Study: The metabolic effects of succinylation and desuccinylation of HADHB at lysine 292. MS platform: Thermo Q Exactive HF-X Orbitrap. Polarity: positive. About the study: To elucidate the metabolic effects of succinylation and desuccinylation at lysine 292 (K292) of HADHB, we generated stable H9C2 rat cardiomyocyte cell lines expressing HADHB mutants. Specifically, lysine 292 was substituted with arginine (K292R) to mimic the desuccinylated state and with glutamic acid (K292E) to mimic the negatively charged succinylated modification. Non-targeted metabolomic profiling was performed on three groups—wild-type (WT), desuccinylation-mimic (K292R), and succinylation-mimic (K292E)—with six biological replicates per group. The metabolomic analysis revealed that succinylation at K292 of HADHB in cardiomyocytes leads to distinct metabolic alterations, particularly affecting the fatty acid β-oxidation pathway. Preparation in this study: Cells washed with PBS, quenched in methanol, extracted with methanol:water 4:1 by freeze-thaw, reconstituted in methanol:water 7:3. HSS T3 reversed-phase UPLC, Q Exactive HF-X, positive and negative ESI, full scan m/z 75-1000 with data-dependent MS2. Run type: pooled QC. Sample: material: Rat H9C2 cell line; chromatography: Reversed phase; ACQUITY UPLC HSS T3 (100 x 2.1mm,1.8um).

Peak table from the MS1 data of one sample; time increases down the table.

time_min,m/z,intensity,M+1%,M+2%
3.62,670.370,2.0e6,-,-
3.62,658.210,1.2e6,-,-
3.62,257.103,1.1e6,-,-
3.62,767.746,1.1e6,-,-
3.62,281.195,1.1e6,-,-
3.62,125.060,8.6e5,-,-
3.63,123.081,6.2e6,-,-
3.63,272.132,6.0e6,17,-
3.63,625.105,1.5e6,-,-
3.63,403.718,1.4e6,-,-
3.64,255.120,2.5e6,-,-
3.64,709.042,1.6e6,124,-
3.64,624.906,1.5e6,-,-
3.64,186.137,1.3e6,-,-
3.64,624.703,1.3e6,-,-
3.64,403.970,9.7e5,-,-
3.64,528.628,9.2e5,-,-
3.66,398.727,1.2e6,-,-
3.66,614.325,1.1e6,-,-
3.66,588.149,1.1e6,-,-
3.66,495.281,9.5e5,-,-
3.66,481.176,8.1e5,-,-
3.67,436.174,4.3e6,24,-
3.67,319.132,1.8e6,-,-
3.67,672.769,1.6e6,-,-
3.67,672.572,1.6e6,-,-
3.67,655.886,1.2e6,-,-
3.67,521.295,9.8e5,-,-
3.67,587.982,9.7e5,139,-
3.67,620.933,8.8e5,-,-
3.67,206.992,8.3e5,-,-
3.67,617.821,7.7e5,-,-
3.67,222.112,7.3e5,-,-
3.68,654.892,2.6e6,88,-
3.68,155.107,2.2e6,-,-
3.68,427.899,1.8e6,69,-
3.68,151.005,1.6e6,-,-
3.68,672.366,1.3e6,-,-
3.68,163.086,9.5e5,-,-
3.68,145.122,8.7e5,-,-
3.69,375.212,1.2e6,-,-
3.69,684.390,8.8e5,-,-
3.69,537.165,7.7e5,-,-
3.69,142.948,7.5e5,-,-
3.69,112.896,7.2e5,-,-
3.71,172.133,6.4e6,11,-
3.71,809.623,4.1e6,-,-
3.71,537.976,1.3e6,97,-
3.71,652.413,1.2e6,-,-
3.71,599.827,1.2e6,-,-
3.72,809.427,5.5e6,-,-
3.72,809.228,4.4e6,-,-
3.72,523.301,1.6e6,-,-
3.72,714.373,9.3e5,-,-
3.72,173.117,7.5e5,-,-
3.72,623.331,7.1e5,-,-
3.73,530.283,3.6e6,93,-
3.73,503.196,3.0e6,26,-
3.73,252.101,3.0e6,29,-
3.73,809.822,2.6e6,-,-
3.73,447.688,1.5e6,-,-
3.73,153.055,1.2e6,-,-
3.73,345.118,1.2e6,-,-
3.73,257.131,1.1e6,-,-
3.73,894.373,9.3e5,-,-
3.74,809.030,2.6e6,51,-
3.74,812.227,2.3e6,-,-
3.74,621.822,1.1e6,-,-
3.74,681.364,1.0e6,-,-
3.74,617.945,8.3e5,-,-
3.74,342.248,7.2e5,-,-
3.76,812.427,1.9e6,-,-
3.76,590.483,1.4e6,-,-
3.76,623.835,1.1e6,-,-
3.76,182.191,1.1e6,-,-
3.76,590.314,1.1e6,72,-
3.77,629.347,1.9e6,91,-
3.77,440.147,1.8e6,-,-
3.77,805.187,1.6e6,-,-
3.77,478.184,1.5e6,-,-
3.77,600.325,1.5e6,-,-
3.77,621.066,1.4e6,-,-
3.77,812.624,1.2e6,-,-
3.77,804.930,1.2e6,-,-
3.77,271.115,9.8e5,-,-
3.78,604.307,2.2e6,41,-
3.78,812.028,2.1e6,-,-
3.78,604.059,1.8e6,113,-
3.78,594.320,1.2e6,-,-
3.79,203.139,3.3e6,-,-
3.79,515.172,1.8e6,-,-
3.79,636.603,1.2e6,-,-
3.79,677.155,9.5e5,-,-
3.79,636.354,8.7e5,-,-
3.79,251.047,8.3e5,-,-
3.81,636.855,1.3e6,-,-
3.81,230.085,9.5e5,-,-
3.82,276.127,7.3e5,-,-
3.83,737.079,2.4e6,129,-
3.83,690.954,2.3e6,-,-
